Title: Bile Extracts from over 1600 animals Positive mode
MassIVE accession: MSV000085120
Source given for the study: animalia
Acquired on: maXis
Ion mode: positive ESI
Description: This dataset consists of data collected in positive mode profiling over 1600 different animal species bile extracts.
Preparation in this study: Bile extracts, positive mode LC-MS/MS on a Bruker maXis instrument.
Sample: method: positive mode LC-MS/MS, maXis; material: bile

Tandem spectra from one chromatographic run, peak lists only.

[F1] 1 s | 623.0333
125.9925	4
269.9384	5
287.9510	4
289.9416	7
329.9552	5
331.9536	13
351.9620	5
353.9558	5
373.9626	4
393.9713	24
413.9777	13
415.9705	11
455.9872	16
457.9826	8
475.9944	26
477.9903	39
478.9836	5
540.0053	95
541.0123	13
558.0173	31
559.0203	5
623.0323	100

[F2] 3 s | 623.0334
287.9487	4
289.9433	7
290.9305	5
291.9402	4
329.9612	5
331.9527	10
351.9588	8
353.9558	5
393.9667	23
395.9616	4
413.9767	15
415.9730	13
455.9875	18
457.9811	7
475.9955	21
477.9893	41
478.9828	5
540.0063	100
541.0121	12
558.0182	33
559.0191	4
623.0336	89

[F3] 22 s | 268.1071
95.0650	5
108.0509	6
110.0371	5
110.9847	6
114.0672	4
121.0769	5
135.9895	5
136.0639	100
137.0472	17
137.0669	20
150.0757	7
155.9729	5
188.9733	4
202.0836	5
227.1491	4
255.0744	4

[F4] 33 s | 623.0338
269.9362	5
287.9519	7
289.9418	6
290.9336	6
329.9609	6
331.9564	11
351.9604	13
391.9709	5
393.9706	22
395.9660	5
413.9773	15
415.9713	15
455.9868	18
457.9869	7
475.9937	20
477.9863	37
478.9843	7
540.0051	100
541.0097	11
558.0184	27
559.0190	5
623.0323	90

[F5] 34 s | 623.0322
204.9708	5
289.9430	7
291.9375	6
329.9570	7
331.9528	14
351.9598	9
352.9460	4
353.9551	6
373.9689	5
391.9807	4
393.9684	23
395.9679	5
413.9792	18
415.9738	17
455.9865	21
457.9861	7
475.9918	27
477.9890	42
540.0055	100
541.0096	13
558.0164	34
623.0349	99

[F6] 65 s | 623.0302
245.9369	7
287.9487	6
289.9438	9
292.9301	5
329.9572	5
331.9534	11
349.9628	5
351.9612	9
353.9533	6
373.9603	5
393.9705	21
395.9678	6
413.9741	15
415.9725	14
455.9886	20
457.9897	5
475.9930	28
477.9861	39
540.0071	100
541.0089	13
558.0146	36
623.0339	87

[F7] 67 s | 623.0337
125.9947	7
269.9377	6
287.9501	6
289.9446	7
291.9402	5
331.9537	11
333.9447	5
351.9629	11
353.9593	5
373.9638	5
393.9719	23
395.9669	7
413.9780	13
415.9746	14
455.9884	16
457.9816	7
475.9959	22
477.9899	38
540.0065	94
541.0093	13
558.0157	28
623.0317	100

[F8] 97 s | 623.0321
247.9280	4
269.9372	5
289.9437	6
290.9251	4
291.9409	6
331.9524	13
333.9489	4
351.9590	8
353.9596	4
393.9709	24
413.9778	13
415.9713	14
455.9933	20
457.9619	4
457.9938	5
475.9908	22
477.9890	41
478.9897	7
540.0068	100
541.0112	12
558.0150	33
623.0333	92

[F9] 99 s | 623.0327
287.9500	5
289.9445	7
291.9401	6
331.9557	12
333.9480	5
351.9630	10
353.9539	6
371.9703	5
373.9716	5
393.9704	22
395.9673	5
413.9792	16
415.9698	13
455.9852	14
457.9840	9
475.9956	21
477.9893	42
478.9811	6
540.0051	100
541.0126	13
558.0158	33
623.0320	99

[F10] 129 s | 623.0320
204.9794	5
287.9490	5
289.9500	9
311.9477	5
331.9586	14
351.9619	12
353.9601	6
373.9651	5
391.9726	5
393.9700	23
395.9722	6
411.9784	5
413.9781	14
415.9733	12
455.9885	21
457.9861	7
475.9958	25
477.9895	39
540.0067	100
541.0085	12
558.0142	34
623.0320	87

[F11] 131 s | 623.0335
125.9972	4
248.9828	4
269.9439	4
287.9480	5
289.9412	6
311.9463	5
331.9553	13
351.9615	9
353.9582	5
373.9589	5
393.9712	21
413.9762	15
415.9757	12
455.9897	18
457.9881	5
475.9942	21
477.9866	37
478.9742	4
540.0082	100
541.0076	11
558.0198	29
623.0327	91

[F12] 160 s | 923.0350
300.9899	4
301.0725	100
301.1385	4
302.0438	6
302.0763	20
644.0034	5
765.6788	4

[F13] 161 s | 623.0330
269.9332	5
289.9441	6
329.9586	5
331.9520	15
351.9578	9
352.9418	6
353.9570	6
373.9667	5
393.9673	19
413.9769	15
415.9767	19
416.9627	7
455.9855	20
457.9792	6
475.9936	27
477.9881	37
478.9705	5
540.0057	100
541.0089	14
558.0134	39
559.0157	6
623.0305	95

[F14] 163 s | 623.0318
204.9736	5
269.9357	5
287.9499	5
289.9408	6
290.9294	5
329.9630	4
331.9518	12
351.9595	10
373.9627	4
393.9708	24
395.9665	5
413.9756	14
415.9688	15
455.9852	21
457.9848	8
475.9940	24
477.9877	40
540.0058	100
541.0096	14
558.0157	32
559.0293	6
623.0336	92

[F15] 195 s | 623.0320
125.9959	5
269.9374	5
287.9505	5
289.9449	8
331.9575	10
333.9503	7
349.9628	5
351.9578	6
391.9750	5
393.9704	27
395.9666	4
413.9745	17
415.9728	12
455.9893	19
457.9843	6
475.9938	22
477.9892	38
478.9826	6
540.0065	100
541.0112	11
558.0165	32
623.0316	78

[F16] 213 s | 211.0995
97.0925	6
105.0388	100
106.0417	14
149.0129	5
149.0620	63
150.0668	10
150.9951	6
151.0451	8
179.0119	5
183.1500	5

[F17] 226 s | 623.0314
125.9972	4
289.9450	7
290.9313	6
291.9400	6
311.9470	5
331.9557	14
351.9586	9
353.9532	6
391.9683	4
393.9705	26
413.9761	17
415.9709	17
416.9635	5
455.9874	21
457.9862	7
475.9924	25
477.9906	44
478.9886	4
540.0049	100
541.0068	11
558.0180	33
623.0320	98

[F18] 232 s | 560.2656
185.0001	6
215.1335	5
232.9677	5
298.1311	5
324.0758	6
363.0805	6
558.2625	14
560.2590	100

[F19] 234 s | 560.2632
120.0521	5
143.1230	4
261.1290	5
286.1461	5
332.9221	7
337.2501	7
341.0324	4
409.0877	5
542.2261	5
560.2624	100

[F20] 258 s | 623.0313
267.9435	4
287.9450	4
289.9452	5
290.9269	4
329.9590	5
331.9564	12
351.9590	9
353.9574	6
391.9733	5
393.9727	23
413.9743	9
415.9702	14
455.9906	20
457.9814	8
475.9938	26
477.9890	39
478.9781	5
540.0060	100
541.0106	12
558.0186	34
559.0189	5
623.0329	90

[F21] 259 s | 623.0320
289.9449	6
290.9323	6
291.9392	5
329.9570	5
331.9559	10
333.9563	5
351.9583	7
352.9436	5
371.9706	5
393.9699	22
395.9724	7
413.9737	14
415.9697	12
455.9855	20
457.9817	6
475.9952	26
477.9887	40
494.0037	5
540.0059	100
541.0111	14
558.0169	36
623.0308	96

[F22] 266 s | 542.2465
147.9965	6
162.0556	5
215.1053	5
240.1948	5
255.1924	5
273.1270	6
301.0918	5
542.2545	100

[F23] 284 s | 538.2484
107.0793	4
148.0086	5
217.0741	4
361.2017	5
396.2766	4
502.2260	13
503.2163	5
503.2529	4
504.2555	4
520.2490	14
521.1820	7
521.2369	9
522.2151	4
522.2886	4
536.3724	4
538.2470	100

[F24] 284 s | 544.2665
105.0449	2
233.0883	3
281.0508	2
281.2418	2
526.2510	2
538.2460	2
542.2764	2
544.2648	100

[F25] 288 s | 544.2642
136.0675	3
136.9244	3
276.1613	3
276.9191	3
335.0104	3
374.2356	3
542.2585	5
544.2676	100

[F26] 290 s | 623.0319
125.9958	5
269.9360	5
289.9435	10
290.9253	6
291.9448	6
329.9593	5
331.9562	13
351.9590	13
373.9641	5
393.9696	28
395.9675	6
413.9777	16
415.9734	17
455.9873	26
457.9882	7
475.9977	31
477.9852	39
478.9869	7
540.0047	100
541.0142	13
558.0169	30
623.0305	88

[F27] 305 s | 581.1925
171.0135	3
245.0806	21
246.0910	2
261.0825	2
317.0555	3
317.1349	100
318.1335	19

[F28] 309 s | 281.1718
116.0742	3
121.0886	3
149.0221	7
152.0433	4
152.0630	13
153.0654	9
159.0256	5
159.9644	3
184.0711	3
188.0612	3
189.0005	4
189.0337	27
194.9398	3
195.1299	3
233.0436	9
250.0377	4
251.0393	4
259.1408	3
265.0634	100
265.1021	3
266.0409	4
266.0663	14

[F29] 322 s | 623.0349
269.9432	5
287.9511	6
289.9450	7
291.9391	8
329.9553	5
331.9528	14
333.9501	5
351.9594	13
393.9736	22
413.9762	19
415.9720	16
455.9845	16
457.9777	6
475.9954	24
477.9905	41
478.9812	7
539.8772	5
540.0054	100
541.0078	14
558.0184	33
559.0270	5
623.0316	96

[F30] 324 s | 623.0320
245.9391	6
289.9391	7
290.9319	5
329.9621	6
331.9486	11
333.9576	5
351.9622	11
353.9522	9
373.9729	5
393.9708	16
395.9643	6
413.9774	17
415.9697	15
455.9901	19
457.9800	5
475.9956	34
477.9886	42
539.9040	7
540.0065	98
541.0094	16
558.0140	34
623.0320	100

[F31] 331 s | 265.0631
109.0986	6
119.0566	5
128.0643	6
140.9921	5
143.0138	6
152.0639	41
153.0704	16
159.0252	8
168.0633	9
169.0634	10
170.9978	5
171.0248	14
171.0827	6
187.0387	5
188.9945	8
189.0320	100
190.0298	17
205.1183	6
233.0184	9
233.0408	17
251.0480	7
265.0616	67

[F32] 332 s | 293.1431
121.0326	3
149.0270	100
150.0307	11
152.0643	3
153.0751	5
154.0727	2
175.0198	3
232.9998	3
233.0446	3
234.0392	3
251.0462	34
252.0394	4
253.0439	2

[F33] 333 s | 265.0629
127.0348	6
143.0298	5
152.0642	23
153.0759	24
154.0778	5
159.0194	11
168.0366	5
171.0245	13
173.9651	5
189.0354	100
190.0373	5
215.0261	5
233.0314	10
234.0335	5
247.0621	5
265.0626	74

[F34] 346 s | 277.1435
128.0658	3
129.0728	5
141.0719	4
155.0537	3
185.0620	38
186.0659	5
203.0724	100
204.0745	13
221.0836	3

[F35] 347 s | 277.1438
128.0663	2
129.0721	5
141.0721	7
149.0254	2
155.0600	3
185.0619	25
186.0616	3
203.0727	100
204.0752	16
205.0750	2
221.0811	2

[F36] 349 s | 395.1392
144.1082	5
149.0336	6
155.0789	7
165.0737	7
181.0642	12
183.0817	24
240.0977	10
251.2285	7
292.9856	5
321.0490	7
327.0518	10
339.0794	100
340.0163	5
340.0785	11
353.0625	6
353.0984	17

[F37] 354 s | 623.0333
125.9943	6
267.9386	5
269.9429	5
287.9497	5
289.9452	8
299.1247	11
311.9455	5
331.9565	13
351.9632	9
391.9732	5
393.9713	18
413.9758	14
415.9755	16
455.9827	17
457.9850	7
475.9893	18
477.9881	39
540.0081	94
541.0089	9
558.0135	37
559.0127	5
623.0338	100

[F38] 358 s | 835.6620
346.0518	5
355.0550	10
364.0621	34
365.0655	3
373.0675	23
374.0692	3
509.0862	100
509.5875	64
510.0891	22
510.5889	6
511.0853	4
512.0947	3
518.0917	46
518.5938	32
519.0961	11
519.5962	2
527.0956	3
529.5994	8
530.1019	6
530.6008	3

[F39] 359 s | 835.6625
346.0535	7
355.0557	8
364.0615	39
365.0653	4
373.0666	31
374.0701	4
376.0721	4
509.0871	100
509.5880	66
510.0883	23
510.5909	5
511.0833	3
512.0907	4
518.0922	47
518.5932	33
519.0952	11
519.5956	3
527.0964	3
527.5959	3
529.6000	11
530.1031	7
530.6006	3

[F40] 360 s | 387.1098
152.0658	5
153.0730	10
171.0806	2
215.0273	3
228.0946	3
229.1019	4
233.0384	17
248.9834	2
251.0472	8
327.0769	100
328.0812	17
343.0248	3
349.0602	3

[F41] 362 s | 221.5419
102.9270	70
149.0186	67
153.0621	80
156.9629	100
180.0531	59
190.9529	76
212.9503	80

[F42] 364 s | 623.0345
289.9428	10
299.1238	18
299.1609	8
327.0783	17
331.9504	14
349.0560	10
351.9636	11
354.9383	6
373.9640	8
393.9673	16
395.9713	7
413.9778	20
415.9749	16
455.9923	13
457.9850	8
475.9933	24
477.9885	36
478.9655	7
540.0066	100
541.0082	14
558.0132	38
623.0278	91

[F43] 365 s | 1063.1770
349.0591	14
410.9631	2
411.0297	20
412.0355	6
429.0396	100
429.9838	3
430.0434	17
431.0237	4
447.0544	9
448.0529	3
452.0569	8
737.0944	7

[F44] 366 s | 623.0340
184.0742	11
248.9822	6
287.9533	6
289.9464	9
299.1269	21
327.0793	7
331.9562	15
351.9601	11
373.9739	6
393.9720	25
395.9698	6
413.9773	21
415.9738	12
455.9897	19
457.9868	8
475.9920	20
477.9910	36
478.9742	9
540.0080	87
541.0129	12
558.0181	29
623.0330	100

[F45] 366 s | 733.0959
131.0752	8
184.0753	100
258.9811	6
327.0861	7
337.0831	6
343.1902	6
349.0527	41
349.1833	5
350.0611	8
401.0223	5
405.1703	6
405.2621	6
407.0469	5
407.1873	12
407.2734	17
408.1920	9
408.2733	6
409.1601	6
410.9898	7
411.0342	7
411.1795	8
429.0481	46

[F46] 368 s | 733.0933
96.0477	7
184.0450	6
184.0767	100
204.0890	5
327.0938	5
328.0814	6
349.0560	24
351.0620	5
371.1468	6
405.2506	7
406.2723	6
407.2580	9
407.3014	6
409.2946	6
410.9841	5
411.0287	8
429.0038	17
429.0423	41
437.0239	6
447.0460	6

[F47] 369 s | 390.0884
152.0689	18
153.0702	17
169.0696	4
184.0435	5
225.0441	5
227.0946	5
229.0918	5
229.1107	8
233.0381	12
234.0401	13
248.9805	4
251.0500	9
267.9951	7
327.0797	66
328.0818	100
329.0654	21
343.0200	7
349.0538	51
350.0331	8
350.0625	10
367.0614	6
368.1396	4

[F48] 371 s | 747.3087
146.9850	9
184.0686	3
221.0566	5
321.1399	17
322.1297	2
322.1531	2
421.2322	100
422.2352	20
423.2363	2

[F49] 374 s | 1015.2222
349.0580	100
350.0620	17
363.0727	78
364.0789	18
365.0760	3
367.0695	6
368.0762	3
381.0845	6
390.0797	4

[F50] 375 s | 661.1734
149.0271	21
150.0318	2
203.0697	4
245.0778	9
277.1427	9
299.1213	19
300.1297	4
327.0763	5
333.2155	3
335.0155	2
335.1068	100
335.2214	4
336.1027	16
337.1041	80
337.2290	2
338.1048	11
349.0530	15
350.0628	4

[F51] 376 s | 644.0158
149.0282	14
205.0935	5
235.1517	5
277.1428	8
299.1272	17
305.2063	4
314.1682	5
315.1735	6
317.1381	6
317.1781	9
317.2097	20
318.2210	4
319.2249	24
320.2379	7
321.1603	5
321.1940	6
327.0769	10
329.2168	5
335.1221	100
336.1268	19
350.0619	5
542.4130	5

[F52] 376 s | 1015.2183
293.1490	3
335.0807	3
335.1265	6
349.0574	100
349.2284	3
350.0613	24
351.0633	5
363.0690	85
364.0808	17
365.0529	3
367.0705	6
371.1823	4
381.0376	4
381.0863	6
390.0806	5
448.0667	4
689.1127	3

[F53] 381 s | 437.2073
149.0266	8
195.0144	28
204.0231	7
223.0454	10
241.0031	28
251.0781	11
259.0156	15
261.0406	9
271.0846	27
279.0526	9
283.0871	14
297.0642	100
298.0694	10
315.0751	44
320.0828	10
353.1277	38
371.0056	18
371.1378	12
389.0158	11
409.1864	34
427.0713	17
427.1989	7

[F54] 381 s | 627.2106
301.1402	100
302.1446	20
303.1454	2
349.0577	13
350.0627	3

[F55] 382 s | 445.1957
149.0265	39
194.0102	100
195.0126	11
196.0061	18
200.9866	18
203.0049	15
228.9813	14
238.9653	38
256.9748	12
283.0257	14
297.0659	12
309.0957	17
317.0051	13
324.9795	17
327.0549	11
335.0844	12
342.9914	25
344.9852	11
351.0895	35
386.9872	11
413.0315	22
443.0343	11

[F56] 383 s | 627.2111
301.1408	100
302.1431	16
303.1460	2
349.0580	14
350.0639	3

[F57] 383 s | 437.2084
149.0245	8
195.0161	24
204.9816	10
223.0392	9
241.0025	36
259.0140	19
271.0835	18
279.0567	9
283.0914	14
297.0644	100
298.0668	19
299.0753	8
315.0766	37
353.1277	33
354.1292	8
371.0051	24
371.1144	8
389.0181	13
409.1902	33
410.1949	11
427.0668	19
427.2029	10

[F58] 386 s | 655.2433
184.0762	3
301.0651	3
301.1422	100
302.1461	15
303.1478	2
327.0796	13
328.0657	3
331.2314	3
375.2393	4
376.2559	2
377.0318	3
377.0905	25
378.0992	7

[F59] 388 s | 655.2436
153.0619	3
184.0737	4
271.0822	5
297.0638	5
301.1404	100
302.1373	16
315.0781	8
327.0753	23
328.0861	7
330.1947	3
331.2224	13
341.2016	3
375.1470	3
375.2107	8
375.2507	31
376.2236	5
376.2670	5
377.0918	24
378.0990	11
378.2657	4
379.0680	6
379.2833	5

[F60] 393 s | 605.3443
137.0099	2
184.0667	3
209.0978	3
271.1395	4
277.2133	2
301.1418	13
302.0806	3
315.0749	3
315.1123	4
315.1572	8
316.1572	3
327.0833	6
327.1909	100
328.1942	20

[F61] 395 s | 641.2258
184.0749	2
315.1565	100
316.1591	23
317.1618	2
349.0586	10
365.1329	3
639.4070	2

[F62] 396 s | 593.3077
245.0752	2
301.1408	43
302.1443	8
315.1557	100
316.1583	17

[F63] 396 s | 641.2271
184.0777	2
245.0812	3
297.0687	5
301.1429	6
302.1349	2
313.1502	4
315.0376	4
315.0754	5
315.1541	100
316.1200	4
316.1590	11
327.0752	3
349.0641	12
349.2393	2
350.0632	4
363.2553	4
365.1330	9
365.2818	2
366.1398	3
639.4125	4
